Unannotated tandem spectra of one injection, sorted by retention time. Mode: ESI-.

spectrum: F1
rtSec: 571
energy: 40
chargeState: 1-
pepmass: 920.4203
mz_values: [888.4322,78.9575,242.8612,162.8925,757.9833,283.2638,241.2112,839.2429,279.2317,382.9958,650.3874,913.6604,146.8982,238.2563]
intensity_values: [100,47,41,24,13,11,11,11,11,11,10,10,10,9]

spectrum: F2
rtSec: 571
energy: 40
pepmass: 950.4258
mz_values: [918.4369,78.9575,240.8594,160.8919,239.8606,590.1920,143.8881,159.8929,255.8455,223.8562,267.2718,144.8966,226.1204,226.2324]
intensity_values: [100,50,27,21,17,15,8,8,7,6,6,5,5,5]

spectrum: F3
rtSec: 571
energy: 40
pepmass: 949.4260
mz_values: [917.4360,78.9575,239.8607,159.8927,589.1966,238.8594,143.8978,484.1958,254.8474,222.8581,158.8918,264.8917,489.6629,823.2088]
intensity_values: [100,65,50,34,22,17,15,12,11,11,10,8,7,7]

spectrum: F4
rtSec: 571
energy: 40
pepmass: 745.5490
mz_values: [280.2367,279.2327,281.2399,745.5450,284.2679,283.2647,78.9574,285.2706,282.2427,699.6078,140.0102,307.2967,286.2718,170.1689]
intensity_values: [100,76,59,41,38,35,31,27,21,17,10,9,9,8]

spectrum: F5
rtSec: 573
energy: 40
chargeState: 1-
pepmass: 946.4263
mz_values: [914.4362,236.8609,78.9574,156.8937,586.1990,140.8987,251.8478,219.8584,735.5930,481.1940,267.2683,517.9323,171.8803,261.8938]
intensity_values: [100,76,58,45,19,14,13,12,8,8,7,7,7,7]

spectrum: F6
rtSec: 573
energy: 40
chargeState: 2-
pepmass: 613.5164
mz_values: [584.4869,950.2401,181.1403,420.3554,198.0236,347.3915,110.3518,87.5041]
intensity_values: [100,95,89,86,83,81,79,77]

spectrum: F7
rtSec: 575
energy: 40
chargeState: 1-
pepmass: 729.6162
mz_values: [162.8931,390.3798,492.5757,338.7926]
intensity_values: [100,66,62,55]

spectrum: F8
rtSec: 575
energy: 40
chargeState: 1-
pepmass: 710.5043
mz_values: [115.9194,158.9747,521.7017,291.8083,632.9096,214.0608,291.0311,124.1051,60.9183]
intensity_values: [100,26,8,7,7,6,6,6,6]

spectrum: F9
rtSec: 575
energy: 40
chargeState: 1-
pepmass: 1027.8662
mz_values: [981.8597,699.6036,465.0191,76.0775]
intensity_values: [100,53,41,40]

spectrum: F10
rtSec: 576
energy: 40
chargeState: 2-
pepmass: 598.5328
mz_values: [552.5273,296.2865,295.2842,654.6857,294.2798,814.0307,1156.6675,863.8083,859.9626,354.4772,208.6685,144.6726,142.5020,183.6422]
intensity_values: [100,15,12,8,8,7,7,7,6,6,6,6,6,6]

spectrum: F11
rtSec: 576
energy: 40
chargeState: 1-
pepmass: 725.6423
mz_values: [159.8928,407.4650,511.6951,414.9671,100.9506,174.8816,79.9821,86.0095,80.0771]
intensity_values: [100,38,36,36,34,31,30,29,26]

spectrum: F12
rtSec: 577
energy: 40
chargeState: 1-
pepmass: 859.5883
mz_values: [115.9194,158.9744,116.9276,99.9244,196.0436,251.7196]
intensity_values: [100,28,3,3,2,2]

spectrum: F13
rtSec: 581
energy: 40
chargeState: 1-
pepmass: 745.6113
mz_values: [699.6036,279.2321,280.2379,587.8148,527.4890,534.2280,65.8941]
intensity_values: [100,79,54,46,44,42,40]

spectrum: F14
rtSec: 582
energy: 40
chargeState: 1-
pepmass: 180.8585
mz_values: [180.8583,163.8867,136.9825,164.8945,92.9927,140.9950,79.9561,161.0015,68.9943,137.0595,132.9893,160.9842,117.0149,94.9925]
intensity_values: [100,9,5,5,4,2,2,2,2,1,1,1,1,1]

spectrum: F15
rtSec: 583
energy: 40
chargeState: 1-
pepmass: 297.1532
mz_values: [297.1529,183.0113,197.0277,228.9898,216.0096,184.0194,62.9625,79.9555,276.9882,256.9818,170.0036,236.9976,190.9922]
intensity_values: [100,49,5,3,3,3,2,2,2,1,1,1,1]

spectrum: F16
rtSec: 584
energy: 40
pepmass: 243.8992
mz_values: [159.8929,61.9868,200.8504,115.9194,243.8996,197.9059,99.9244,100.9243,158.8920,158.9748,199.8503,161.8934,116.9274,200.0910]
intensity_values: [100,91,22,21,19,18,15,7,5,4,4,3,2,2]

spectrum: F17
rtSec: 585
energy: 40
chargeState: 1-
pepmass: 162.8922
mz_values: [162.8926,92.9943,145.8894,142.9914,116.9196,118.9914,91.0177,94.9925,119.0493,135.0436,68.9943,114.9987,119.0127]
intensity_values: [100,9,6,4,3,2,1,1,1,1,1,1,1]

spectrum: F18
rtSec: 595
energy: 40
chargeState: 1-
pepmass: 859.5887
mz_values: [115.9194,158.9743,116.9273,333.1965]
intensity_values: [100,22,3,2]

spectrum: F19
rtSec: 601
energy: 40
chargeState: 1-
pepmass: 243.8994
mz_values: [61.9868,159.8929,197.9058,243.8996,200.8506,99.9244,115.9193,100.9246,158.8919,151.9126]
intensity_values: [100,40,20,19,10,6,4,4,3,2]

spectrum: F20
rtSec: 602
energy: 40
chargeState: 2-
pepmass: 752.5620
mz_values: [331.2649,752.5616,438.2988,140.0104,420.2868,1169.9658,1442.1106,304.2365,1477.4520,511.0633,115.0431,115.9194,331.5821,120.4829]
intensity_values: [100,88,14,7,7,6,6,5,5,5,4,4,4,4]

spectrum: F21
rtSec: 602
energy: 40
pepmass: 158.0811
mz_values: [115.9194,116.0704,58.0283,158.0812,140.0705,114.0911,116.9272,98.0597,141.8889,99.9242]
intensity_values: [100,28,23,12,7,6,4,4,3,2]

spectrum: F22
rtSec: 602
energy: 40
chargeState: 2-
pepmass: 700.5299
mz_values: [281.2483,255.2333,700.5310,196.0390,436.2831,462.3017,140.0110,163.0154,230.9576,485.6237,821.5944,317.6827]
intensity_values: [100,89,71,5,5,5,4,3,2,2,2,2]

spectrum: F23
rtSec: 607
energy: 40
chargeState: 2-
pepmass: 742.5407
mz_values: [279.2329,742.5431,283.2634,1283.5178,258.1743,166.2216,140.0109,137.2121]
intensity_values: [100,56,30,6,5,5,4,4]

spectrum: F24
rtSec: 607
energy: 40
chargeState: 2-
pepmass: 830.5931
mz_values: [770.5722,279.2326,283.2639,281.2473,144.4798]
intensity_values: [100,80,34,6,3]

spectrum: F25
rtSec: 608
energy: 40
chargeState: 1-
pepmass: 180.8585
mz_values: [180.8584,163.8867,136.9823,92.9924,164.8947,68.9943,132.9892,79.9558,160.9849,161.0011,140.9946,156.0904,78.9129]
intensity_values: [100,13,11,7,6,5,5,4,3,3,2,2,1]

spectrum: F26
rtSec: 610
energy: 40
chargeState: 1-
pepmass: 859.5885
mz_values: [115.9194,158.9746]
intensity_values: [100,25]

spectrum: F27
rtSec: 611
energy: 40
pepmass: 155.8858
mz_values: [155.8860,139.8907,84.0440,58.0283,123.0319]
intensity_values: [100,10,6,5,1]

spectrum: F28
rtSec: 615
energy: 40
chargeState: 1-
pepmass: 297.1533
mz_values: [297.1529,183.0113,197.0266,216.0101,184.0191,228.9896,256.9824,79.9554,236.9968,233.1905,170.0027,140.9937]
intensity_values: [100,51,5,4,4,3,2,2,1,1,1,1]

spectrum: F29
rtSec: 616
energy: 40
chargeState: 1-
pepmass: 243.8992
mz_values: [61.9868,159.8929,243.8996,197.9057,200.8506,99.9244,115.9194,158.8923,100.9246,199.8509,161.8934]
intensity_values: [100,71,18,18,16,11,11,5,5,3,2]

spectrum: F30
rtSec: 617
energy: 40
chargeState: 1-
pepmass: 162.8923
mz_values: [162.8926,92.9943,145.8896,142.9918,116.9197,118.9917,91.0174,68.9942,119.0495,61.9869,70.0049,94.9924]
intensity_values: [100,8,5,3,2,1,1,1,1,1,1,1]

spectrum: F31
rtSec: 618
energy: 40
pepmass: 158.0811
mz_values: [115.9194,116.0704,58.0283,158.0813,140.0707,114.0914,116.9271,98.0598,141.8891,99.9246,142.8897]
intensity_values: [100,29,26,12,7,6,4,4,4,3,2]

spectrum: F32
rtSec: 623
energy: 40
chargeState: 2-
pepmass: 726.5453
mz_values: [281.2484,726.5463,279.2317,462.3000,444.2862,140.0103,995.6713,169.2717,454.0769,196.0377,315.1546,158.1391,410.7953,179.3509]
intensity_values: [100,55,31,6,6,5,4,4,4,4,4,4,4,3]

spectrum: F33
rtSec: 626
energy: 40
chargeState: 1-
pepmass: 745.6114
mz_values: [78.9575,745.6130,699.6041,168.0423,276.8788,281.8535,54.9823,386.8625,406.1046,107.1016,72.0973]
intensity_values: [100,42,14,13,8,8,8,8,8,8,7]

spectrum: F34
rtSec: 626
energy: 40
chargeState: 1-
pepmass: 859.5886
mz_values: [115.9194,158.9746,116.9272]
intensity_values: [100,27,3]

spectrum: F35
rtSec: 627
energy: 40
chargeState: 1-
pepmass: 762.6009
mz_values: [61.9869,640.6713,71.0345,82.8977,102.1079]
intensity_values: [100,3,3,3,2]

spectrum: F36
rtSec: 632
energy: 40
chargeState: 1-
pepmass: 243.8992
mz_values: [61.9868,159.8929,243.8996,200.8508,197.9059,115.9193,99.9243,100.9244,158.9740,199.8505,158.8929,151.9128,200.0896,116.9271]
intensity_values: [100,54,22,22,21,18,14,8,4,4,3,3,2,2]

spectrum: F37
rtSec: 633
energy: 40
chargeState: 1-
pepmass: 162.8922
mz_values: [162.8926,92.9943,145.8896,142.9916,118.9913,116.9196,91.0176,114.9987,68.9941,119.0488]
intensity_values: [100,8,6,4,2,1,1,1,1,1]

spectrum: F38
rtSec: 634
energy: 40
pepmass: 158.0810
mz_values: [115.9194,116.0704,58.0283,158.0814,114.0911,140.0709,98.0599,116.9272,141.8891,99.9244]
intensity_values: [100,25,21,10,8,4,4,4,3,2]

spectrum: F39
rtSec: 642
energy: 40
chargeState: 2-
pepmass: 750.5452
mz_values: [303.2329,750.5461,464.3160,140.0106,196.0365,614.2861,800.6202,1103.1324,267.2698,886.2938,386.5456,212.3012,202.5577,224.6906]
intensity_values: [100,69,15,5,5,5,4,4,4,4,3,3,3,3]

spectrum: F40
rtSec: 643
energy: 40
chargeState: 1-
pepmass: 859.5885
mz_values: [115.9194,158.9745,116.9272,99.9241]
intensity_values: [100,24,4,4]

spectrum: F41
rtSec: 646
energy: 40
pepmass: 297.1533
mz_values: [297.1527,183.0113,197.0268,184.0188,216.0099,228.9892,62.9625,256.9844,79.9556,230.0255,276.9899,188.9955,55.0568,170.0024]
intensity_values: [100,53,5,3,3,3,3,2,2,2,1,1,1,1]

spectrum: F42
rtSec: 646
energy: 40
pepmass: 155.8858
mz_values: [155.8860,139.8910,84.0440,58.0284,85.0281,108.8983]
intensity_values: [100,10,6,5,1,1]

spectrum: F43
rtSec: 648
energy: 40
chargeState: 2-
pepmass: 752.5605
mz_values: [303.2327,752.5627,466.3316,279.2325,140.0102,259.2437,448.3221,354.9784,134.6859,235.7290,205.1964,193.8793,418.7897,186.3647]
intensity_values: [100,92,22,14,8,6,5,5,4,4,4,4,4,4]

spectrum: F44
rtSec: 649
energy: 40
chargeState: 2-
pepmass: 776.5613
mz_values: [329.2490,776.5612,140.0099,464.3114,303.2299,196.0385,267.2692,285.2595,249.5944,357.8273,277.7755,192.0964,513.9434,251.3073]
intensity_values: [100,85,10,10,8,8,8,7,5,5,5,5,5,5]

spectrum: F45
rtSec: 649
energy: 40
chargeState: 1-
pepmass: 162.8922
mz_values: [162.8926,92.9943,145.8897,142.9917,118.9915,68.9942,91.0173,116.9195]
intensity_values: [100,8,5,5,1,1,1,1]

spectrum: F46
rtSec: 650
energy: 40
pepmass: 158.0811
mz_values: [115.9194,116.0703,58.0283,158.0812,114.0910,140.0703,98.0598,141.8892,116.9274,99.9242,113.9249,112.0758]
intensity_values: [100,39,30,15,9,9,7,5,5,3,2,2]

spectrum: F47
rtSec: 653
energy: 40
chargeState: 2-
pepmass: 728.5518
mz_values: [728.5535,280.2360,279.2328,281.2393,140.0107,465.3183,464.3175,447.3060,1107.4762,1017.5673,697.3376,267.2710,558.8320,298.8260]
intensity_values: [100,97,83,46,8,6,4,4,3,3,3,3,3,3]

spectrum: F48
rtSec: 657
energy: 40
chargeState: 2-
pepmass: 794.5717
mz_values: [331.2650,794.5724,283.2644,279.2323,196.0370,480.3116,140.0105,712.3239,194.6818,248.6178,200.5697,170.6335,153.3978]
intensity_values: [100,71,51,8,8,5,5,5,4,4,4,4,3]

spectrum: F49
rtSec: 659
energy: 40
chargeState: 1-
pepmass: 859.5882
mz_values: [115.9194,158.9744,69.0732,799.6073,281.2502,309.2799,99.9243,116.9271]
intensity_values: [100,22,4,4,4,3,3,3]

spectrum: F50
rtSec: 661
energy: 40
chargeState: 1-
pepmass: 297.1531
mz_values: [297.1530,183.0112,197.0270,62.9625,276.9898,228.9891,256.9835,184.0191,216.0103,119.0483,237.0160,190.9908,282.8357]
intensity_values: [100,53,5,4,3,3,3,3,2,2,1,1,1]

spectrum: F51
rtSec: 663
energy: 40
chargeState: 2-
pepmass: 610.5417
mz_values: [564.5364,308.2960,118.9231,1206.8474,97.6625,92.7848,986.1493,290.8760,125.7991]
intensity_values: [100,29,18,17,17,17,16,16,14]

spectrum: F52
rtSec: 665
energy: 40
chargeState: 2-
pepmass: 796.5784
mz_values: [796.5757,332.2675,331.2640,283.2631,284.2656,333.2725,285.2696,735.9103,140.0098,115.9187,163.4877,996.9293,505.6070,555.1018]
intensity_values: [100,55,53,34,34,26,13,9,8,8,7,7,7,6]

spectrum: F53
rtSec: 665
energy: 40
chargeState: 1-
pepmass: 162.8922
mz_values: [162.8926,92.9943,145.8895,142.9914,118.9915,68.9942,116.9196,91.0177,94.9927,121.0392]
intensity_values: [100,8,7,4,1,1,1,1,1,1]

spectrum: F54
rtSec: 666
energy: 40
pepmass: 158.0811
mz_values: [115.9194,116.0703,58.0283,158.0814,114.0912,140.0705,98.0598,141.8893,116.9270,99.9242]
intensity_values: [100,32,29,14,8,8,6,5,4,3]

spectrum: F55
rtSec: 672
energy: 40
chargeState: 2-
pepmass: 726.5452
mz_values: [279.2327,726.5453,464.3139,115.9191,1424.7035,267.2714,446.3021,203.4443,155.3794,160.6201,109.3860]
intensity_values: [100,46,7,4,3,3,3,3,2,2,2]

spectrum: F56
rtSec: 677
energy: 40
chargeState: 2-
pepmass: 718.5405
mz_values: [269.2485,255.2332,718.5414,283.2640,140.0105,196.0374,1367.1006,1124.4540,1303.5948,566.0173,148.3156,158.0360]
intensity_values: [100,98,77,36,7,5,4,4,4,3,3,3]

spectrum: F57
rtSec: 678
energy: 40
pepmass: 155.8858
mz_values: [155.8860,139.8909,84.0440,58.0282,97.0279]
intensity_values: [100,9,6,4,1]

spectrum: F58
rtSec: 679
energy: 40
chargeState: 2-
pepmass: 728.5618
mz_values: [279.2326,728.5618,466.3294,280.2375,140.0103,448.3163,1331.8206]
intensity_values: [100,44,6,3,2,2,2]

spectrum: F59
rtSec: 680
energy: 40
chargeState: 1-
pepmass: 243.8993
mz_values: [61.9868,159.8929,197.9058,243.8997,200.8508,99.9243,100.9246,115.9194,119.9224]
intensity_values: [100,25,20,18,7,5,3,3,2]

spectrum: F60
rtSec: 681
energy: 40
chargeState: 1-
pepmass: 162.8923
mz_values: [162.8925,92.9942,145.8893,142.9916,116.9197,118.9913,119.0129,68.9941,119.0492,135.0435,94.9921]
intensity_values: [100,9,7,5,2,1,1,1,1,1,1]

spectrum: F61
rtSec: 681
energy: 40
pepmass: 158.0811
mz_values: [115.9194,116.0704,58.0283,158.0813,114.0911,140.0705,98.0596,141.8892,116.9276,99.9243]
intensity_values: [100,29,24,12,9,6,5,4,4,3]

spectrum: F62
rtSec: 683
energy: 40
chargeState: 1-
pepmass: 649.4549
mz_values: [175.1151,135.0470,74.9893,163.1632,632.8064,116.0986,117.0360]
intensity_values: [100,48,4,3,2,2,2]

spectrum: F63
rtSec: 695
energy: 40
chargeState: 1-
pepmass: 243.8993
mz_values: [61.9868,159.8929,197.9058,243.8997,200.8506,99.9243,115.9193,100.9245,151.9125]
intensity_values: [100,24,22,20,6,4,3,2,2]

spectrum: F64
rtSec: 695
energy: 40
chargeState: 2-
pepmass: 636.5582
mz_values: [590.5507,336.3287,293.2834,235.2079,918.2700,204.2461,204.7889,136.7442,248.5246]
intensity_values: [100,29,13,13,10,9,7,7,7]

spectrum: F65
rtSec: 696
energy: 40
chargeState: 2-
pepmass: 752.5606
mz_values: [305.2482,752.5617,464.3151,446.3090,859.4979,1082.1892,196.0376,279.2347,267.2679,693.7614,729.2149,474.6283,788.0974,337.6634]
intensity_values: [100,58,7,5,4,4,4,3,3,3,3,3,3,3]

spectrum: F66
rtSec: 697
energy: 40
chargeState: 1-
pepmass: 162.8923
mz_values: [162.8926,92.9942,145.8894,116.9196,142.9915,118.9913,119.0487]
intensity_values: [100,7,6,3,3,1,1]

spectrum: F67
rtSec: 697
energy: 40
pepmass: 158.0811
mz_values: [115.9194,58.0283,116.0704,158.0814,114.0911,140.0706,98.0596,141.8891,116.9269,99.9241,100.9321]
intensity_values: [100,28,27,12,9,6,5,5,4,3,3]

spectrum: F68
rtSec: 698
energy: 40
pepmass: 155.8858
mz_values: [155.8860,139.8910,84.0441,58.0282,57.0330,61.9869,144.0608,103.9435,135.1731,57.0220]
intensity_values: [100,10,6,3,2,1,1,1,1,1]

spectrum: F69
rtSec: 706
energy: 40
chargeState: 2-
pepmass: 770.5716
mz_values: [309.2798,281.2486,770.5706,1538.2688,623.3181,773.7418,880.7625,140.0109,320.6700,226.6660,170.1399]
intensity_values: [100,55,53,5,5,4,4,4,4,3,3]

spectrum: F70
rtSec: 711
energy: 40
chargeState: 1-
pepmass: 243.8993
mz_values: [61.9869,159.8929,197.9059,243.8998,200.8506,99.9244,115.9195,100.9245,151.9125]
intensity_values: [100,27,20,18,7,5,3,3,3]

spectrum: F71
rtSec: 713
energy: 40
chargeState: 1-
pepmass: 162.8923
mz_values: [162.8926,145.8897,92.9943,142.9913,116.9197,118.9914,91.0177,135.0442,94.9925,118.9229]
intensity_values: [100,7,7,3,3,2,1,1,1,1]

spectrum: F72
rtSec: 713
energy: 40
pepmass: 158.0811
mz_values: [115.9194,116.0704,58.0283,158.0813,140.0706,114.0911,141.8893,99.9244,116.9274,142.8899,98.0598,100.9319,112.0755]
intensity_values: [100,30,27,12,7,7,6,4,4,3,3,2,2]

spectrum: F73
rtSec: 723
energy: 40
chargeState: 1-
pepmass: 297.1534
mz_values: [297.1530,183.0113,197.0275,184.0187,68.9941,256.9838,228.9893,216.0089,230.0255,181.1749,140.9941,279.1033,119.0486]
intensity_values: [100,47,5,3,3,3,2,2,1,1,1,1,1]

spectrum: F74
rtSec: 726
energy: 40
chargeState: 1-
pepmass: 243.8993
mz_values: [61.9868,159.8929,197.9058,243.8998,200.8507,99.9243,115.9195,100.9246,151.9122,119.9225]
intensity_values: [100,23,20,16,7,5,3,3,2,2]

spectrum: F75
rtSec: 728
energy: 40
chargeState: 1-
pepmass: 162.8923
mz_values: [162.8926,145.8895,92.9943,142.9913,116.9198,118.9914,94.9923,91.0174,119.0490,99.0036,68.9941,135.0444]
intensity_values: [100,7,7,3,2,2,1,1,1,1,1,1]

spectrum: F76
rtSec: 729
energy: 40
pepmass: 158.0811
mz_values: [115.9194,116.0704,58.0283,158.0814,114.0911,140.0708,116.9274,141.8890,98.0596,99.9243,142.8901,100.9322]
intensity_values: [100,26,26,10,7,7,5,5,4,3,3,2]

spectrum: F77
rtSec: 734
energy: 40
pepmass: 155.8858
mz_values: [155.8860,139.8909,84.0440,58.0282,85.0280,108.8988,123.0317,96.0434]
intensity_values: [100,8,4,3,2,1,1,1]

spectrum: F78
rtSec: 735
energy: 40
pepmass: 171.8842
mz_values: [125.8912,61.9868,130.0862,58.0283,128.1070,154.0865,112.0752,171.8828,139.8909]
intensity_values: [100,64,52,21,16,16,14,8,2]

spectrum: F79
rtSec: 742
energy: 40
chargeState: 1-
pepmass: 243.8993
mz_values: [61.9868,159.8929,197.9058,243.8997,200.8507,99.9243,100.9245,115.9193,151.9124]
intensity_values: [100,25,22,20,7,4,3,3,2]

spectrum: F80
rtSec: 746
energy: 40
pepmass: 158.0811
mz_values: [115.9194,116.0704,58.0283,158.0814,114.0910,140.0705,141.8893,98.0595,116.9270,99.9244,142.8899]
intensity_values: [100,28,22,10,7,6,5,4,4,3,3]

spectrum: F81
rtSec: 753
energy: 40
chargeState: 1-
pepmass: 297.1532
mz_values: [297.1529,183.0112,197.0269,184.0190,216.0097,276.9901,199.8507,62.9626,228.9910,256.9835,230.0262,156.8931,236.9982]
intensity_values: [100,54,6,3,2,2,2,2,2,2,1,1,1]

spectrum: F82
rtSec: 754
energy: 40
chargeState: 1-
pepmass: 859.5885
mz_values: [115.9193,158.9744,116.9273,99.9239,390.1420,487.3826,706.5110,329.2787,223.0158]
intensity_values: [100,30,4,3,2,2,2,2,2]

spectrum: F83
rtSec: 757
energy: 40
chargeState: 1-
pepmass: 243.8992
mz_values: [61.9868,159.8929,197.9058,243.8996,200.8506,99.9243,115.9194,100.9246,158.8925]
intensity_values: [100,44,19,16,11,8,6,4,3]

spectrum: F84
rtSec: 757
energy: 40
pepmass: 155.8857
mz_values: [155.8860,139.8909,84.0439,58.0283,123.0312,88.9682]
intensity_values: [100,10,4,3,2,1]

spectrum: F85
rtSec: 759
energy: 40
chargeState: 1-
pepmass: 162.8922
mz_values: [162.8925,92.9943,145.8895,142.9919,116.9195,118.9914,91.0176,68.9942,70.0839,119.0490,114.9994,119.0128]
intensity_values: [100,8,5,4,3,1,1,1,1,1,1,1]

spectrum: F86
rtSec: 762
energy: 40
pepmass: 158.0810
mz_values: [115.9194,116.0704,58.0283,158.0812,114.0911,140.0706,141.8892,98.0597,116.9267,99.9244,100.9323,142.8900,112.0753]
intensity_values: [100,28,22,12,8,7,5,5,4,3,3,2,2]

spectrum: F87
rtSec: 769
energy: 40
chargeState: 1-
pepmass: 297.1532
mz_values: [297.1530,183.0114,197.0268,184.0190,216.0094,199.8512,256.9839,228.9902,79.9556,112.9840,190.9916,248.9975,284.8350,237.8242]
intensity_values: [100,47,4,3,3,2,2,2,1,1,1,1,1,1]

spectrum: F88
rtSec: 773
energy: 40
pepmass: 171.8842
mz_values: [125.8912,61.9868,130.0861,58.0283,128.1067,154.0862,112.0754,171.8838]
intensity_values: [100,66,40,21,13,11,10,9]

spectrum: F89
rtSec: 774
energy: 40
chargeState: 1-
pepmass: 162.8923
mz_values: [162.8926,145.8895,92.9943,142.9912,116.9196,118.9914,119.0498,91.0178]
intensity_values: [100,7,7,4,3,1,1,1]

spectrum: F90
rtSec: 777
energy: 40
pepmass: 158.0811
mz_values: [115.9194,116.0704,58.0283,158.0813,114.0911,140.0704,98.0596,141.8895,116.9277,99.9243,112.0754,142.8898]
intensity_values: [100,35,27,15,10,9,7,5,4,4,3,2]

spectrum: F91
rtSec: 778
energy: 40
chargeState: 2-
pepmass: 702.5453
mz_values: [255.2331,702.5463,283.2650,464.3158,140.0106,446.3091]
intensity_values: [100,42,10,5,3,3]

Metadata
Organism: Mus musculus
Acquired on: Thermo Q Exactive Plus Orbitrap
Study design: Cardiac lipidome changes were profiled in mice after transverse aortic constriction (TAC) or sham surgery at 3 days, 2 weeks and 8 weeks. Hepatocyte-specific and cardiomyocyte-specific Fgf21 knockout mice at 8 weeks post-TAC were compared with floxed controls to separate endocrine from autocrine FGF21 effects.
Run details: time: 8 weeks post-surgery; material: heart; genotype: Fgf21 floxed control (wild type); method: negative ion mode, reversed phase C18; treatment: transverse aortic constriction
Study: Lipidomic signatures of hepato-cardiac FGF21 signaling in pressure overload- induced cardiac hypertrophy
